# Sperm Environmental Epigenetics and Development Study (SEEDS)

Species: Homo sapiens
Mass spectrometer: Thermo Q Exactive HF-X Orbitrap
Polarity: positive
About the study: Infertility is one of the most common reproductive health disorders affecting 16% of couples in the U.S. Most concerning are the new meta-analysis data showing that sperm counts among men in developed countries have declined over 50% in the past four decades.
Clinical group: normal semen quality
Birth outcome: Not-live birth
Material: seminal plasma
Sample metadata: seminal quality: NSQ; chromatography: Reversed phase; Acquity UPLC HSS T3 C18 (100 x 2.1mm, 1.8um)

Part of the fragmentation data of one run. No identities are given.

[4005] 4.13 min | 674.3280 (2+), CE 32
(674.330,100); (665.324,14); (665.820,12); (227.068,10); (129.102,9); (576.313,8); (110.072,8); (691.344,8); (819.436,7); (666.295,6); (355.165,6); (552.289,5); (947.474,5); (302.101,5)

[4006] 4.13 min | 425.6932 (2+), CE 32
(110.071,100); (156.077,29); (209.138,20); (425.694,12); (201.124,12); (237.132,11); (126.056,11); (164.118,10); (86.096,10); (84.044,9); (129.102,6); (84.081,6); (647.294,6); (111.075,5)

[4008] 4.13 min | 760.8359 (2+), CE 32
(760.841,100); (187.145,23); (653.763,13); (738.817,6); (302.819,6); (600.230,6); (751.834,6); (644.770,6); (882.575,5); (716.313,5); (654.278,5); (677.857,4); (159.110,4); (112.697,4)

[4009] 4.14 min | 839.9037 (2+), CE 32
(817.892,100); (839.906,70); (818.388,63); (802.899,41); (680.316,29); (818.888,19); (803.372,18); (752.854,13); (290.109,11); (200.041,11); (230.088,8); (272.099,8); (302.774,7); (224.136,7)

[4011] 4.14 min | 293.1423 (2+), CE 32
(120.081,100); (264.968,26); (248.900,25); (130.978,24); (136.076,22); (246.953,22); (202.965,22); (132.958,20); (235.119,20); (174.969,19); (438.201,18); (110.071,18); (262.990,18); (158.973,16)

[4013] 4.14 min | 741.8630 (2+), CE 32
(634.798,100); (741.867,61); (187.144,44); (635.296,41); (129.102,15); (1268.593,13); (110.072,10); (215.139,8); (218.152,7); (157.097,7); (629.788,6); (590.276,6); (570.293,5); (295.139,5)

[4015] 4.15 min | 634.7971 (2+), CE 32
(634.797,100); (110.071,13); (129.102,12); (590.273,9); (626.287,8); (157.097,8); (218.150,7); (101.071,7); (625.793,6); (216.098,5); (185.093,4); (590.774,4); (586.270,4); (570.290,4)

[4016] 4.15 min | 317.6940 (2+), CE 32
(241.107,100); (86.096,90); (85.028,71); (115.075,70); (229.118,59); (201.124,35); (205.082,34); (97.065,25); (60.081,20); (69.070,20); (145.049,19); (139.075,17); (183.113,16); (93.070,15)

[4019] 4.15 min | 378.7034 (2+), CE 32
(378.703,100); (369.699,67); (313.157,43); (322.162,34); (370.198,26); (84.045,22); (114.067,20); (166.098,18); (86.096,17); (313.654,13); (102.055,13); (314.183,11); (70.065,11); (322.664,9)

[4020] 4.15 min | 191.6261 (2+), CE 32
(156.077,100); (86.096,73); (110.071,31); (145.967,23); (177.957,19); (269.161,18); (251.150,13); (127.956,12); (163.977,9); (159.946,7); (144.958,7); (166.061,7); (157.080,6); (162.967,5)

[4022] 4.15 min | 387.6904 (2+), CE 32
(86.096,100); (132.102,51); (84.044,30); (254.125,23); (643.281,22); (88.039,21); (271.152,16); (247.129,15); (528.252,14); (87.055,13); (400.193,12); (322.144,9); (201.124,8); (626.254,8)

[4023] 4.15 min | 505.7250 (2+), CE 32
(136.076,100); (129.102,27); (221.092,18); (505.729,17); (262.141,12); (84.081,12); (110.072,11); (661.320,10); (847.374,9); (119.049,9); (193.098,9); (72.081,8); (239.150,8); (102.055,7)

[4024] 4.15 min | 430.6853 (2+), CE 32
(129.102,100); (201.124,63); (110.072,60); (152.057,57); (84.081,52); (154.050,46); (480.928,40); (88.039,38); (86.097,38); (84.045,30); (240.134,29); (262.139,28); (156.076,27); (72.081,25)

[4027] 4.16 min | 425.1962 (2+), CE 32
(110.071,100); (201.124,47); (156.077,41); (86.096,36); (425.198,21); (129.103,21); (84.081,18); (202.128,15); (88.039,15); (463.593,13); (209.140,12); (158.094,11); (70.066,9); (111.075,9)

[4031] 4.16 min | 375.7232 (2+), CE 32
(156.077,100); (110.072,82); (412.930,59); (84.044,58); (137.892,54); (155.251,54); (72.082,51); (166.058,50); (550.522,49); (56.649,46); (55.401,40)

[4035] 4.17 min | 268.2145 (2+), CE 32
(268.215,100); (259.701,94); (112.112,36); (250.696,25); (84.081,25); (260.203,23); (407.290,22); (58.065,21); (213.162,13); (156.077,10); (389.277,9); (251.198,7); (222.167,7); (259.209,7)

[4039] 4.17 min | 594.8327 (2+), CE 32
(594.834,100); (129.102,87); (586.323,62); (585.831,43); (84.081,30); (586.817,20); (234.109,19); (186.124,18); (147.077,16); (130.050,13); (240.134,12); (84.045,11); (490.259,11); (140.071,10)

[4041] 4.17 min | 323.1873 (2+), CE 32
(323.187,100); (266.645,44); (314.183,22); (257.640,12); (86.097,12); (70.065,11); (90.055,11); (267.146,9); (115.087,8); (84.044,8); (314.681,8); (175.120,7); (288.203,5); (248.640,5)

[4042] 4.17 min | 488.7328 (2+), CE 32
(72.081,100); (106.050,58); (355.162,45); (129.102,32); (84.045,29); (754.339,25); (337.150,16); (84.081,14); (102.055,14); (240.134,13); (383.157,12); (377.673,12); (239.151,11); (101.071,10)

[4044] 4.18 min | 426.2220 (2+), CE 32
(426.223,100); (249.098,87); (221.103,77); (86.097,62); (110.072,46); (129.102,44); (377.157,29); (417.710,27); (84.081,26); (176.082,21); (87.055,20); (361.171,18); (201.123,16); (403.709,16)

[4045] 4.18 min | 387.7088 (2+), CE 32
(387.709,100); (86.096,29); (331.167,24); (84.044,23); (378.704,19); (132.102,12); (323.192,10); (102.055,10); (70.065,10); (379.200,9); (90.055,7); (322.160,6); (115.086,6); (322.655,5)

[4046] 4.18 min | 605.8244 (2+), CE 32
(605.825,100); (597.313,55); (596.821,38); (129.102,21); (597.808,20); (724.401,9); (84.044,9); (84.081,8); (140.070,7); (184.108,7); (611.312,7); (588.308,6); (981.540,6); (512.245,6)

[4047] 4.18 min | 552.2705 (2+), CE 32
(147.076,100); (234.108,70); (130.050,60); (84.045,46); (129.102,39); (337.151,38); (704.361,27); (101.071,26); (199.071,23); (217.081,23); (84.080,23); (355.161,23); (226.076,22); (110.071,21)

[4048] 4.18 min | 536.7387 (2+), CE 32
(536.739,100); (110.072,54); (101.071,33); (84.044,32); (311.135,32); (155.081,27); (183.076,21); (195.087,19); (136.076,18); (276.155,18); (129.102,17); (84.081,14); (167.093,14); (241.082,13)

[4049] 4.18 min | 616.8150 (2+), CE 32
(616.815,100); (608.303,18); (607.812,14); (608.796,5); (552.786,5); (110.071,3); (594.306,3); (594.807,2); (599.305,2); (500.262,2); (553.290,2); (543.782,2); (381.140,2); (619.390,1)

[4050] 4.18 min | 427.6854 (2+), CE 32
(110.071,100); (201.124,47); (86.097,45); (129.102,34); (72.081,33); (405.688,32); (156.077,32); (186.123,27); (84.081,26); (214.119,17); (249.098,17); (84.044,15); (88.039,15); (492.938,14)

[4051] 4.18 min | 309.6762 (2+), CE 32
(129.102,100); (86.096,72); (300.671,54); (84.044,41); (84.081,39); (240.134,27); (140.070,25); (132.102,23); (301.171,20); (102.055,18); (260.197,18); (185.092,15); (212.103,12); (184.108,12)

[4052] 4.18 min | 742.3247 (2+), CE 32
(634.797,100); (635.298,53); (187.144,48); (129.102,15); (1268.591,13); (110.072,11); (635.797,11); (215.139,8); (157.098,8); (218.149,7); (1269.565,7); (590.273,7); (185.092,7); (570.294,6)

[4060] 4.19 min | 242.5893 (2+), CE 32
(197.592,100); (242.589,52); (206.597,35); (171.080,17); (224.090,16); (112.037,16); (153.050,16); (183.913,13); (198.093,13); (233.585,11); (188.587,9); (162.073,9); (184.584,9); (135.050,9)

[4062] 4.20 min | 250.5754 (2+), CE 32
(205.578,100); (170.059,18); (190.101,18); (206.079,17); (241.616,13); (110.072,11); (132.081,9); (205.080,8); (144.081,8); (159.091,7); (197.064,6); (204.099,6); (145.085,6); (183.067,6)
